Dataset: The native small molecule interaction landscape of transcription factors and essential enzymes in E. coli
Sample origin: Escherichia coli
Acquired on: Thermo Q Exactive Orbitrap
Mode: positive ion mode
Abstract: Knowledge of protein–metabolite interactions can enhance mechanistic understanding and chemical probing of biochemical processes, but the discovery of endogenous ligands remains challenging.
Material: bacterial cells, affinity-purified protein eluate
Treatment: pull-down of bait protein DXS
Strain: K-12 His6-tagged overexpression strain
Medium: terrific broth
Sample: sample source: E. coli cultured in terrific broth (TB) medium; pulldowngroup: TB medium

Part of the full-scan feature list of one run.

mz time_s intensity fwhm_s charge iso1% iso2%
498.793 11 2.9e4 6 - - -
204.245 12 2.5e4 13 - - -
306.170 15 3.4e4 6 - - -
361.149 15 3.2e4 12 - - -
235.139 15 3.1e4 12 - - -
369.118 16 3.7e4 12 - - -
133.974 16 2.5e4 14 - - -
200.077 17 2.6e4 12 - - -
162.148 18 2.9e4 13 - - -
380.873 18 2.3e4 12 - - -
188.019 20 3.3e4 9 - - -
260.171 20 3.2e4 10 - - -
196.070 21 2.7e4 22 - - -
111.092 22 4.6e4 28 - - -
290.883 22 3.7e4 18 - - -
180.100 22 2.6e4 9 - - -
364.149 24 2.9e4 12 - - -
1391.366 25 2.9e4 10 - - -
704.828 25 2.3e4 5 - - -
327.160 26 3.7e4 17 - - -
134.972 27 3.9e4 27 - - -
105.131 27 2.6e4 23 - - -
222.042 31 3.7e4 10 - - -
165.131 33 2.7e4 14 - - -
255.069 35 3.1e4 13 - - -
188.018 35 2.4e4 9 - - -
329.246 38 5.2e4 19 - - -
214.034 38 3.8e4 17 - - -
202.084 39 2.4e4 10 - - -
403.980 40 4.2e4 18 - - -
300.012 40 4.1e4 14 - - -
337.162 40 4.0e4 32 - - -
334.163 42 5.4e4 13 - - -
202.068 42 3.1e4 13 - - -
339.007 43 5.7e4 18 - - -
152.070 43 4.4e4 30 - - -
258.023 44 5.8e4 27 - - -
350.158 44 4.6e4 12 - - -
375.139 45 4.9e4 14 - - -
392.025 45 4.4e4 6 - - -
